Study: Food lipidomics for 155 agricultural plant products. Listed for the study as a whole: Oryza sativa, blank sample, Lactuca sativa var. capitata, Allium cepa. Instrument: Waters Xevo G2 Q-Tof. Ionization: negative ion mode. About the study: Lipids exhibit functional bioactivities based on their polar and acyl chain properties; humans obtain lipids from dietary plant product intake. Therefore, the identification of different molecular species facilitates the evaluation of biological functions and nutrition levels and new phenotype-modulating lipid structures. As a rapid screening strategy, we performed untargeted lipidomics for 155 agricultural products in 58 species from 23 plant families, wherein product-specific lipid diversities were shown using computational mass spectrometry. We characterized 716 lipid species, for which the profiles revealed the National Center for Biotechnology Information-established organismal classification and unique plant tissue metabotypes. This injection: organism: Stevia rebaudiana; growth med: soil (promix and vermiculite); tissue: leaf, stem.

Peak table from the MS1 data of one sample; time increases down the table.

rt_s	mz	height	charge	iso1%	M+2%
299	981.514	2.3e2	1	83	-
299	848.593	1.8e2	-	-	-
299	995.535	1.7e2	-	-	-
299	854.527	1.7e2	-	-	-
299	823.579	1.6e2	-	-	-
300	669.442	5.8e2	-	-	-
300	800.550	4.2e2	-	-	-
300	101.935	2.9e2	-	-	-
300	1002.530	1.8e2	-	-	-
300	803.565	6.7e2	-	-	-
300	828.572	6.1e2	-	-	-
300	842.586	3.7e2	-	-	-
300	912.666	3.6e2	-	-	-
300	884.556	3.3e2	-	-	-
300	849.601	3.3e2	-	-	-
300	739.578	2.3e2	-	-	-
300	123.058	1.8e2	-	-	-
300	951.507	5.2e2	-	-	-
300	1022.498	2.3e2	-	-	-
300	974.545	2.3e2	-	-	-
300	546.413	1.9e2	-	-	-
300	109.040	7.5e2	-	-	-
300	972.536	6.8e2	-	-	-
300	858.620	5.1e2	1	47	-
300	1012.560	2.8e2	-	-	-
301	822.577	4.3e2	-	-	-
301	1001.542	2.6e2	-	-	-
301	914.702	1.6e2	-	-	-
301	983.556	1.5e2	-	-	-
301	989.642	5.6e2	1	63	-
301	997.706	4.2e2	-	-	-
301	946.594	3.8e2	-	-	-
301	531.441	3.3e2	-	-	-
301	106.043	1.9e2	-	-	-
301	894.654	1.7e2	-	-	-
301	913.685	3.7e2	-	-	-
301	1008.524	2.5e2	-	-	-
301	974.711	2.4e2	-	-	-
302	1014.488	2.5e2	-	-	-
302	993.532	2.4e2	-	-	-
302	913.670	5.4e2	-	-	-
302	988.636	5.1e2	-	-	-
302	805.592	3.0e2	-	-	-
303	840.579	4.7e2	-	-	-
303	696.455	3.3e2	-	-	-
303	1049.480	3.0e2	-	-	-
303	543.478	2.3e2	-	-	-
303	124.053	2.0e2	-	-	-
303	943.503	4.1e2	-	-	-
303	1001.525	2.6e2	-	-	-
303	504.508	2.2e2	-	-	-
303	945.493	2.2e2	-	-	-
303	1012.521	2.1e2	-	-	-
303	841.572	2.0e2	-	-	-
304	601.379	6.9e2	-	-	-
304	1005.499	3.6e2	-	-	-
304	967.563	2.6e2	-	-	-
304	984.527	3.6e2	-	-	-
304	1004.737	1.5e2	-	-	-
305	1428.944	5.7e2	1	82	-
305	159.976	3.6e2	-	-	-
305	961.499	2.6e2	-	-	-
305	1000.545	2.6e2	-	-	-
305	673.475	2.1e2	-	-	-
305	144.921	1.7e2	-	-	-
305	1006.486	1.6e2	-	-	-
305	834.608	3.2e2	-	-	-
306	988.495	1.6e2	-	-	-
306	988.516	1.9e2	-	-	-
306	137.010	1.6e2	-	-	-
307	844.644	5.8e2	-	-	-
307	804.583	5.4e2	-	-	-
307	195.807	3.6e2	-	-	-
307	885.542	2.8e2	-	-	-
308	858.633	5.0e2	-	-	-
308	1068.511	3.0e2	-	-	-
308	696.471	2.9e2	-	-	-
308	826.552	2.0e2	-	-	-
308	1021.489	4.1e2	-	-	-
308	599.535	3.0e2	-	-	-
308	144.882	2.5e2	-	-	-
308	136.054	1.6e2	-	-	-
309	1083.513	2.4e2	-	-	-
309	855.609	2.3e2	-	-	-
309	1085.525	2.2e2	-	-	-
309	142.881	2.0e2	-	-	-
310	800.557	3.6e2	-	-	-
311	1593.144	6.9e2	-	-	-
311	197.809	3.6e2	-	-	-
311	967.544	2.8e2	-	-	-
312	1288.928	6.2e2	-	-	-
312	1031.576	2.7e2	-	-	-
312	395.398	1.7e2	-	-	-
313	936.553	3.3e2	-	-	-
315	1037.464	4.5e2	1	45	-
315	1032.548	2.4e2	-	-	-
316	1079.416	5.0e2	-	-	-
316	983.543	4.9e2	1	58	-
316	322.715	2.1e2	-	-	-
316	199.804	1.6e2	-	-	-
316	1084.400	1.6e2	-	-	-
317	1049.535	4.9e2	-	-	-
317	1025.550	2.4e2	-	-	-
317	1002.575	2.0e2	-	-	-
317	1056.545	1.7e2	-	-	-
318	1002.654	6.8e2	-	-	-
318	988.560	6.6e2	-	-	-
318	1071.394	3.6e2	-	-	-
319	1020.533	3.4e2	-	-	-
320	180.843	6.4e2	-	-	-
320	1023.550	4.6e2	-	-	-
320	1007.535	3.4e2	-	-	-
320	1001.557	3.3e2	-	-	-
320	1074.582	2.9e2	-	-	-
320	1037.572	2.1e2	-	-	-
320	1019.582	1.8e2	-	-	-
321	694.444	2.4e2	-	-	-
322	809.624	2.7e2	-	-	-
322	1111.529	2.5e2	-	-	-
322	931.692	1.7e2	-	-	-
322	182.841	1.7e2	-	-	-
322	1549.162	1.5e2	-	-	-
323	697.473	3.1e2	-	-	-
323	137.011	2.5e2	-	-	-
323	743.612	2.1e2	-	-	-
323	724.617	2.1e2	-	-	-
323	738.633	4.8e2	-	-	-
323	1015.556	4.4e2	-	-	-
323	803.554	1.5e2	-	-	-
324	869.609	5.1e2	-	-	-
324	834.481	3.4e2	-	-	-
324	741.610	1.5e2	-	-	-
324	672.479	5.1e2	-	-	-
324	742.625	5.0e2	-	-	-
324	768.611	3.6e2	-	-	-
324	854.612	2.6e2	-	-	-
324	197.808	2.5e2	-	-	-
324	829.608	2.3e2	-	-	-
324	134.894	2.1e2	-	-	-
324	929.516	1.9e2	-	-	-
324	182.841	1.7e2	-	-	-
325	862.653	5.8e2	1	42	-
325	674.579	3.8e2	-	-	-
325	840.582	3.5e2	-	-	-
325	195.811	2.1e2	-	-	-
325	786.529	1.6e2	-	-	-
325	981.567	3.9e2	-	-	-
325	756.639	2.7e2	-	-	-
326	951.511	4.7e2	-	-	-
326	874.693	2.5e2	-	-	-
326	803.600	2.0e2	-	-	-
326	721.625	1.7e2	-	-	-
326	768.541	1.6e2	-	-	-
326	770.535	1.6e2	-	-	-
327	751.634	6.1e2	-	-	-
327	801.592	4.3e2	-	-	-
327	806.618	3.8e2	-	-	-
327	995.571	1.9e2	-	-	-
327	974.723	6.7e2	1	63	-
327	856.596	5.2e2	-	-	-
327	726.624	3.6e2	-	-	-
327	830.604	2.6e2	-	-	-
327	124.053	1.8e2	-	-	-
328	696.467	4.9e2	-	-	-
328	322.722	1.6e2	-	-	-
328	123.057	1.5e2	-	-	-
328	847.461	3.5e2	-	-	-
328	857.597	5.1e2	-	-	-
328	802.600	4.7e2	-	-	-
328	535.478	2.1e2	-	-	-
329	697.475	7.2e2	-	-	-
329	750.633	6.6e2	-	-	-
329	144.882	5.0e2	-	-	-
329	870.627	4.6e2	-	-	-
329	797.568	2.0e2	-	-	-
329	573.451	7.3e2	-	-	-
329	856.608	5.7e2	-	-	-
329	810.609	4.5e2	-	-	-
329	936.521	3.3e2	-	-	-
329	485.280	1.6e2	-	-	-
329	954.660	5.5e2	-	-	-
329	927.515	3.2e2	-	-	-
329	559.480	2.1e2	-	-	-
329	324.711	1.8e2	-	-	-
330	857.616	7.0e2	-	-	-
330	920.700	3.1e2	-	-	-
330	860.613	1.6e2	-	-	-
330	539.442	3.3e2	-	-	-
330	1018.687	2.9e2	-	-	-
330	142.883	1.8e2	-	-	-
331	935.517	7.4e2	-	-	-
331	987.562	5.8e2	-	-	-
331	1012.576	4.2e2	-	-	-
331	1009.577	3.6e2	-	-	-
331	921.681	2.6e2	-	-	-
331	1003.567	1.8e2	-	-	-
332	1054.540	3.9e2	-	-	-
332	137.006	2.1e2	-	-	-
332	1079.426	2.0e2	-	-	-
332	1010.568	1.7e2	-	-	-
333	975.571	6.7e2	-	-	-
333	942.563	5.4e2	-	-	-
333	711.296	5.3e2	-	-	-
333	953.549	4.8e2	-	-	-
333	1005.535	4.7e2	-	-	-
334	988.561	5.2e2	-	-	-
334	990.563	4.4e2	-	-	-
335	629.407	4.0e2	-	-	-
335	979.551	2.6e2	-	-	-
335	599.428	2.5e2	-	-	-
336	829.579	3.8e2	-	-	-
337	669.465	5.4e2	-	-	-
337	885.660	2.0e2	-	-	-
337	142.879	1.6e2	-	-	-
338	561.493	6.9e2	-	-	-
338	802.557	3.6e2	-	-	-
338	872.616	2.8e2	-	-	-
338	603.489	2.0e2	-	-	-
340	855.653	5.2e2	-	-	-
340	839.623	4.1e2	-	-	-
340	821.629	2.1e2	-	-	-
340	1053.760	1.9e2	-	-	-
342	952.514	3.6e2	1	67	-
346	951.522	3.4e2	-	-	-
346	752.641	3.3e2	-	-	-
346	1033.689	2.8e2	-	-	-
346	984.699	6.1e2	-	-	-
346	954.744	4.6e2	-	-	-
347	857.621	4.6e2	-	-	-
347	959.730	4.0e2	-	-	-
347	930.717	2.7e2	-	-	-
347	958.723	2.1e2	-	-	-
347	1012.581	1.8e2	-	-	-
348	180.841	5.7e2	-	-	-
348	694.449	3.6e2	-	-	-
348	925.670	3.1e2	-	-	-
348	956.724	2.4e2	-	-	-
348	320.717	2.1e2	-	-	-
348	705.446	2.1e2	-	-	-
349	495.480	6.4e2	-	-	-
349	696.470	4.0e2	1	51	-
349	886.653	3.9e2	-	-	-
349	860.633	2.7e2	-	-	-
349	841.585	2.3e2	-	-	-
349	814.631	3.5e2	-	-	-
349	899.655	2.7e2	-	-	-
351	1079.741	5.2e2	-	-	-
351	770.667	3.3e2	-	-	-
351	144.924	1.9e2	-	-	-
351	771.648	3.5e2	-	-	-
351	874.634	3.4e2	-	-	-
351	924.647	2.3e2	-	-	-
352	895.674	4.0e2	1	68	-
352	801.619	2.8e2	-	-	-
352	786.654	2.1e2	-	-	-
353	796.626	5.2e2	-	-	-
353	900.663	3.6e2	-	-	-
353	890.690	2.7e2	-	-	-
353	123.056	2.6e2	-	-	-
353	1554.271	1.9e2	-	-	-
354	748.651	4.4e2	-	-	-
354	669.446	4.3e2	-	-	-
354	693.446	4.1e2	-	-	-
354	783.651	3.5e2	-	-	-
354	939.525	2.6e2	-	-	-
354	968.578	1.6e2	-	-	-
354	673.476	1.5e2	-	-	-
355	856.622	7.0e2	-	-	-
355	778.661	6.7e2	-	-	-
355	794.605	3.3e2	-	-	-
355	750.640	2.7e2	-	-	-
355	136.048	1.6e2	-	-	-
356	778.678	3.8e2	-	-	-
356	703.604	2.0e2	-	-	-
357	792.592	6.8e2	-	-	-
357	762.598	6.0e2	-	-	-
357	808.631	4.0e2	-	-	-
357	134.890	3.6e2	-	-	-
357	897.689	3.0e2	1	71	-
357	869.606	2.9e2	-	-	-
358	543.476	2.9e2	-	-	-
358	106.041	2.8e2	-	-	-
358	926.671	2.5e2	-	-	-
358	696.464	2.3e2	-	-	-
358	802.552	1.5e2	-	-	-
358	842.594	5.3e2	-	-	-
358	322.715	2.4e2	-	-	-
358	811.622	1.8e2	-	-	-
359	901.676	4.5e2	-	-	-
359	978.758	2.8e2	-	-	-
360	886.680	5.6e2	-	-	-
360	142.880	1.6e2	-	-	-
360	696.478	3.1e2	-	-	-
360	920.700	2.3e2	-	-	-
360	927.564	2.1e2	-	-	-
360	793.454	2.1e2	-	-	-
360	937.631	1.5e2	-	-	-
361	694.466	5.5e2	-	-	-
361	835.617	4.0e2	-	-	-
361	938.568	3.3e2	-	-	-
361	137.006	2.4e2	-	-	-
361	320.719	2.3e2	-	-	-
361	898.675	1.9e2	-	-	-
361	983.730	4.2e2	-	-	-
361	911.679	2.0e2	-	-	-
361	158.973	5.1e2	-	-	-
361	669.447	4.4e2	-	-	-
361	930.724	4.1e2	-	-	-
361	766.638	3.5e2	-	-	-
362	109.041	7.0e2	-	-	-
362	925.598	3.7e2	-	-	-
362	694.453	3.2e2	-	-	-
362	843.604	2.0e2	-	-	-
362	1005.770	2.0e2	-	-	-
362	872.641	5.3e2	-	-	-
362	951.512	3.8e2	-	-	-
363	848.616	5.1e2	-	-	-
363	136.050	1.6e2	-	-	-
364	1055.761	2.3e2	-	-	-
364	150.070	2.1e2	-	-	-
364	939.557	2.3e2	-	-	-
364	821.618	2.2e2	-	-	-
364	122.037	1.6e2	-	-	-
365	144.879	3.7e2	-	-	-
365	734.630	3.2e2	-	-	-
365	691.412	2.4e2	-	-	-
365	913.683	2.2e2	-	-	-
366	872.578	4.6e2	-	-	-
366	729.643	4.0e2	1	66	-
366	820.606	2.4e2	-	-	-
366	797.693	1.7e2	-	-	-
366	794.622	1.7e2	-	-	-
367	732.625	7.3e2	-	-	-
367	714.664	3.4e2	-	-	-
367	697.655	2.4e2	-	-	-
367	133.045	1.5e2	-	-	-
367	759.643	4.4e2	-	-	-
367	563.509	2.9e2	-	-	-
368	856.634	5.7e2	-	-	-
368	702.622	4.2e2	-	-	-
368	703.622	3.1e2	-	-	-
368	134.041	2.3e2	-	-	-
368	797.674	5.6e2	-	-	-
368	696.660	5.1e2	-	-	-
368	137.011	1.6e2	-	-	-
369	873.662	7.1e2	-	-	-
369	144.872	3.0e2	-	-	-
369	900.667	2.5e2	-	-	-
369	1579.221	1.7e2	-	-	-
369	896.665	1.5e2	-	-	-
369	784.672	3.6e2	-	-	-
369	670.448	2.0e2	-	-	-
369	699.493	1.5e2	-	-	-
370	937.534	5.0e2	-	-	-
370	795.679	4.5e2	-	-	-
370	714.612	2.7e2	-	-	-
370	150.065	1.5e2	-	-	-
371	850.646	5.0e2	1	80	-
372	888.502	3.0e2	-	-	-
373	898.662	5.9e2	-	-	-
373	826.624	4.7e2	-	-	-
373	854.593	1.6e2	-	-	-
373	866.629	1.6e2	-	-	-
374	180.841	7.1e2	-	-	-
374	449.439	2.4e2	-	-	-
374	808.626	4.1e2	-	-	-
374	1058.732	3.2e2	-	-	-
374	822.666	2.4e2	-	-	-
374	898.744	5.8e2	-	-	-
374	936.715	4.2e2	-	-	-
374	962.738	2.8e2	-	-	-
374	897.689	2.2e2	-	-	-
374	320.714	2.2e2	-	-	-
374	1130.703	1.7e2	-	-	-
375	946.761	4.3e2	-	-	-
375	937.710	4.2e2	-	-	-
375	691.437	3.4e2	-	-	-
375	106.039	3.0e2	-	-	-
375	1003.753	2.8e2	-	-	-
375	123.055	2.0e2	-	-	-
375	195.813	1.7e2	-	-	-
375	843.607	3.2e2	-	-	-
375	888.686	3.0e2	-	-	-
375	902.664	2.1e2	-	-	-
375	1031.779	5.8e2	-	-	-
375	761.591	2.7e2	-	-	-
375	322.716	2.3e2	-	-	-
375	854.604	1.9e2	-	-	-
375	1060.720	1.8e2	-	-	-
376	935.719	7.2e2	-	-	-
376	996.713	4.6e2	-	-	-
376	134.038	2.4e2	-	-	-
376	124.051	1.8e2	-	-	-
376	897.672	1.7e2	-	-	-
376	869.651	4.3e2	-	-	-
376	842.638	3.2e2	-	-	-
376	853.652	2.3e2	-	-	-
376	127.052	1.8e2	-	-	-
376	938.620	3.8e2	-	-	-
376	670.461	2.2e2	-	-	-
